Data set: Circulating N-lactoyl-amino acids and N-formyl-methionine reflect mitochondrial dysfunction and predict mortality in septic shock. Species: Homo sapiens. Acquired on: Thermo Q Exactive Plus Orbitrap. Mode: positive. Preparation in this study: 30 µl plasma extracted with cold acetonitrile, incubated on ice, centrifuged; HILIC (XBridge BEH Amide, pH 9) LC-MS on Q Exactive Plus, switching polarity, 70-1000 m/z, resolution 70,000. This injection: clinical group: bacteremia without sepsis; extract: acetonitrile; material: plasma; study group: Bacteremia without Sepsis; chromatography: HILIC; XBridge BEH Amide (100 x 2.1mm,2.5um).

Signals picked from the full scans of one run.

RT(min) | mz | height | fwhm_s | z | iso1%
3.89 | 125.071 | 1.6e5 | 33 | - | -
3.89 | 504.280 | 1.4e5 | 6 | - | -
3.89 | 274.165 | 1.4e5 | 8 | - | -
3.89 | 81.070 | 1.4e5 | 7 | - | -
3.89 | 360.213 | 1.3e5 | 6 | - | -
3.89 | 963.003 | 1.3e5 | 6 | - | -
3.89 | 652.733 | 1.2e5 | 6 | - | -
3.89 | 110.096 | 1.2e5 | 8 | - | -
3.89 | 285.192 | 1.1e5 | 7 | - | -
3.89 | 637.443 | 9.3e4 | 6 | - | -
3.89 | 189.087 | 9.3e4 | 8 | - | -
3.89 | 291.070 | 9.0e4 | 7 | - | -
3.89 | 658.740 | 8.5e4 | 6 | - | -
3.89 | 320.096 | 7.5e4 | 6 | - | -
3.89 | 173.371 | 7.0e4 | 8 | - | -
3.89 | 207.138 | 6.9e4 | 5 | - | -
3.89 | 170.909 | 6.3e4 | 8 | - | -
3.89 | 247.167 | 6.2e4 | 8 | - | -
3.89 | 206.067 | 4.8e4 | 12 | - | -
3.89 | 115.095 | 4.5e4 | 19 | - | -
3.91 | 365.241 | 6.0e5 | 6 | 1 | 27
3.91 | 93.070 | 4.3e5 | 7 | - | -
3.91 | 430.316 | 1.7e5 | 6 | - | -
3.91 | 148.097 | 1.5e5 | 5 | - | -
3.91 | 252.074 | 1.4e5 | 6 | - | -
3.91 | 445.182 | 1.2e5 | 5 | - | -
3.91 | 71.049 | 7.3e4 | 5 | - | -
3.91 | 87.319 | 5.8e4 | 6 | - | -
3.91 | 157.975 | 5.6e4 | 21 | - | -
3.93 | 172.143 | 7.0e5 | 8 | - | -
3.93 | 216.097 | 6.0e5 | 6 | 1 | 15
3.93 | 230.186 | 5.6e5 | 7 | 1 | 15
3.93 | 235.142 | 5.2e5 | 7 | 1 | 13
3.93 | 356.134 | 3.7e5 | 6 | 1 | 22
3.93 | 527.260 | 3.3e5 | 5 | - | -
3.93 | 172.107 | 3.0e5 | 7 | - | -
3.93 | 172.148 | 2.2e5 | 8 | - | -
3.93 | 186.112 | 2.0e5 | 7 | - | -
3.93 | 332.014 | 2.0e5 | 7 | - | -
3.93 | 180.101 | 1.9e5 | 6 | - | -
3.93 | 334.011 | 1.7e5 | 7 | - | -
3.93 | 274.056 | 1.3e5 | 7 | - | -
3.93 | 172.154 | 1.3e5 | 7 | - | -
3.93 | 434.228 | 1.1e5 | 5 | - | -
3.93 | 347.988 | 1.0e5 | 5 | - | -
3.93 | 508.268 | 9.4e4 | 6 | - | -
3.93 | 414.187 | 8.2e4 | 5 | - | -
3.93 | 390.176 | 7.6e4 | 4 | - | -
3.93 | 414.260 | 6.0e4 | 6 | - | -
3.93 | 176.104 | 5.7e4 | 4 | - | -
3.93 | 276.053 | 4.7e4 | 5 | - | -
3.93 | 178.035 | 4.6e4 | 23 | - | -
3.93 | 211.069 | 4.6e4 | 10 | - | -
3.95 | 270.170 | 4.0e5 | 6 | 1 | 17
3.95 | 219.084 | 3.4e5 | 7 | - | -
3.95 | 263.102 | 1.8e5 | 5 | - | -
3.95 | 310.032 | 1.8e5 | 7 | - | -
3.95 | 290.160 | 1.7e5 | 6 | - | -
3.95 | 326.196 | 1.7e5 | 7 | - | -
3.95 | 376.269 | 1.4e5 | 8 | - | -
3.95 | 172.117 | 1.3e5 | 8 | - | -
3.95 | 312.029 | 1.2e5 | 6 | - | -
3.95 | 172.166 | 9.5e4 | 8 | - | -
3.95 | 417.296 | 6.9e4 | 5 | - | -
3.95 | 199.180 | 6.5e4 | 46 | - | -
3.95 | 416.593 | 6.2e4 | 5 | - | -
3.95 | 317.056 | 6.1e4 | 33 | - | -
3.95 | 378.116 | 5.5e4 | 5 | - | -
3.95 | 285.085 | 5.2e4 | 5 | - | -
3.95 | 318.228 | 5.0e4 | 7 | - | -
3.95 | 237.087 | 4.5e4 | 7 | - | -
3.97 | 100.076 | 3.7e5 | 6 | - | -
3.97 | 174.113 | 2.5e5 | 4 | - | -
3.97 | 300.180 | 2.2e5 | 10 | 1 | 27
3.97 | 501.263 | 1.2e5 | 5 | - | -
3.97 | 158.027 | 1.1e5 | 5 | - | -
3.97 | 374.254 | 7.9e4 | 13 | - | -
3.97 | 275.106 | 7.2e4 | 6 | - | -
3.97 | 313.100 | 7.2e4 | 6 | - | -
3.97 | 238.071 | 7.2e4 | 6 | - | -
3.99 | 75.055 | 2.3e5 | 47 | - | -
3.99 | 73.076 | 1.7e5 | 7 | - | -
4.01 | 80.948 | 6.8e5 | 7 | - | -
4.01 | 104.992 | 2.8e5 | 10 | - | -
4.01 | 251.128 | 9.0e4 | 6 | - | -
4.01 | 204.087 | 8.0e4 | 7 | - | -
4.03 | 244.154 | 9.9e5 | 7 | 1 | 12
4.03 | 87.055 | 3.5e5 | 6 | - | -
4.03 | 307.020 | 2.6e5 | 5 | - | -
4.03 | 205.086 | 1.8e5 | 6 | - | -
4.03 | 428.301 | 8.9e4 | 7 | - | -
4.03 | 462.233 | 8.7e4 | 10 | - | -
4.03 | 579.943 | 6.4e4 | 5 | - | -
4.03 | 176.037 | 6.1e4 | 6 | - | -
4.03 | 306.986 | 5.3e4 | 6 | - | -
4.03 | 128.954 | 4.6e4 | 5 | - | -
4.06 | 462.197 | 2.9e5 | 6 | 1 | 23
4.06 | 475.133 | 2.6e5 | 6 | - | -
4.06 | 265.035 | 2.3e5 | 7 | - | -
4.06 | 157.076 | 2.0e5 | 7 | - | -
4.06 | 380.256 | 1.6e5 | 18 | - | -
4.06 | 117.114 | 1.2e5 | 12 | - | -
4.06 | 176.139 | 9.3e4 | 14 | - | -
4.06 | 346.222 | 8.4e4 | 11 | - | -
4.06 | 158.084 | 7.9e4 | 5 | - | -
4.06 | 338.150 | 7.7e4 | 6 | - | -
4.06 | 209.117 | 6.1e4 | 5 | - | -
4.06 | 489.134 | 5.1e4 | 6 | - | -
4.08 | 146.060 | 1.0e6 | 5 | 1 | 9
4.08 | 351.031 | 9.8e5 | 6 | - | -
4.08 | 409.187 | 9.2e5 | 5 | 1 | 21
4.08 | 394.995 | 6.7e5 | 6 | - | -
4.08 | 132.081 | 4.9e5 | 6 | 1 | 8
4.08 | 130.065 | 3.8e5 | 7 | - | -
4.08 | 431.168 | 3.2e5 | 5 | - | -
4.08 | 206.095 | 2.9e5 | 6 | - | -
4.08 | 170.060 | 2.2e5 | 6 | - | -
4.08 | 560.306 | 1.7e5 | 5 | - | -
4.08 | 183.069 | 1.6e5 | 11 | - | -
4.08 | 143.073 | 1.6e5 | 5 | - | -
4.08 | 467.152 | 1.5e5 | 7 | - | -
4.08 | 140.016 | 1.3e5 | 5 | - | -
4.08 | 170.092 | 1.2e5 | 14 | - | -
4.08 | 344.102 | 1.2e5 | 6 | - | -
4.08 | 115.054 | 9.6e4 | 8 | - | -
4.08 | 142.065 | 8.9e4 | 6 | - | -
4.08 | 219.077 | 8.0e4 | 5 | - | -
4.08 | 218.092 | 7.9e4 | 9 | - | -
4.08 | 333.078 | 7.4e4 | 8 | - | -
4.08 | 241.105 | 7.3e4 | 8 | - | -
4.08 | 189.067 | 6.8e4 | 5 | - | -
4.08 | 216.085 | 6.7e4 | 5 | - | -
4.08 | 269.138 | 5.9e4 | 6 | - | -
4.08 | 517.331 | 4.9e4 | 6 | - | -
4.09 | 114.066 | 1.2e6 | 12 | - | -
4.09 | 427.207 | 1.1e6 | 5 | 1 | 19
4.09 | 293.056 | 1.1e6 | 6 | - | -
4.09 | 281.031 | 7.0e5 | 5 | - | -
4.09 | 144.081 | 6.5e5 | 8 | 1 | 9
4.09 | 126.012 | 4.3e5 | 5 | - | -
4.09 | 260.047 | 3.1e5 | 5 | - | -
4.09 | 200.140 | 3.0e5 | 9 | - | -
4.09 | 285.144 | 2.6e5 | 5 | - | -
4.09 | 416.977 | 2.3e5 | 6 | - | -
4.09 | 516.110 | 2.2e5 | 6 | - | -
4.09 | 202.107 | 2.2e5 | 7 | - | -
4.09 | 268.104 | 2.0e5 | 7 | - | -
4.09 | 436.122 | 2.0e5 | 6 | - | -
4.09 | 758.569 | 1.8e5 | 14 | 1 | 53
4.09 | 117.057 | 1.7e5 | 7 | - | -
4.09 | 74.024 | 1.5e5 | 7 | - | -
4.09 | 373.013 | 1.4e5 | 5 | - | -
4.09 | 643.049 | 1.3e5 | 5 | - | -
4.09 | 119.073 | 1.3e5 | 8 | - | -
4.09 | 317.102 | 1.2e5 | 5 | - | -
4.09 | 291.031 | 1.1e5 | 9 | - | -
4.09 | 156.077 | 1.1e5 | 7 | - | -
4.09 | 115.039 | 9.0e4 | 6 | - | -
4.09 | 183.102 | 9.0e4 | 6 | - | -
4.09 | 760.583 | 8.7e4 | 25 | - | -
4.09 | 128.107 | 6.2e4 | 13 | - | -
4.09 | 330.098 | 5.9e4 | 8 | - | -
4.09 | 147.113 | 5.1e4 | 11 | - | -
4.11 | 107.049 | 1.2e6 | 7 | 1 | 5
4.11 | 91.054 | 7.7e5 | 6 | - | -
4.11 | 287.160 | 7.0e5 | 5 | 1 | 9
4.11 | 190.086 | 5.4e5 | 6 | - | -
4.11 | 85.028 | 4.3e5 | 3 | - | -
4.11 | 666.389 | 4.2e5 | 5 | 1 | 39
4.11 | 77.038 | 3.1e5 | 7 | - | -
4.11 | 364.225 | 3.0e5 | 5 | - | -
4.11 | 342.212 | 2.9e5 | 5 | - | -
4.11 | 207.113 | 2.6e5 | 7 | - | -
4.11 | 386.238 | 2.0e5 | 5 | - | -
4.11 | 911.997 | 2.0e5 | 6 | - | -
4.11 | 148.076 | 1.6e5 | 6 | - | -
4.11 | 430.161 | 1.6e5 | 12 | - | -
4.11 | 102.046 | 1.4e5 | 6 | - | -
4.11 | 220.108 | 1.3e5 | 15 | - | -
4.11 | 74.060 | 1.1e5 | 19 | - | -
4.11 | 226.024 | 1.1e5 | 8 | - | -
4.11 | 345.213 | 1.1e5 | 9 | - | -
4.11 | 264.126 | 1.0e5 | 6 | - | -
4.11 | 79.054 | 1.0e5 | 5 | - | -
4.11 | 475.247 | 9.5e4 | 5 | - | -
4.11 | 98.060 | 9.4e4 | 9 | - | -
4.11 | 786.599 | 9.1e4 | 9 | - | -
4.11 | 570.321 | 8.5e4 | 7 | - | -
4.11 | 273.048 | 8.2e4 | 10 | - | -
4.11 | 290.196 | 8.2e4 | 16 | - | -
4.11 | 451.136 | 8.1e4 | 15 | - | -
4.11 | 72.044 | 6.1e4 | 13 | - | -
4.11 | 378.240 | 6.0e4 | 11 | - | -
4.11 | 279.102 | 5.4e4 | 15 | - | -
4.11 | 155.082 | 5.1e4 | 12 | - | -
4.11 | 782.568 | 4.6e4 | 14 | - | -
4.11 | 154.086 | 4.5e4 | 14 | - | -
4.13 | 707.907 | 9.9e5 | 7 | 1 | 17
4.13 | 192.105 | 9.0e5 | 6 | 1 | 10
4.13 | 167.084 | 8.5e5 | 6 | - | -
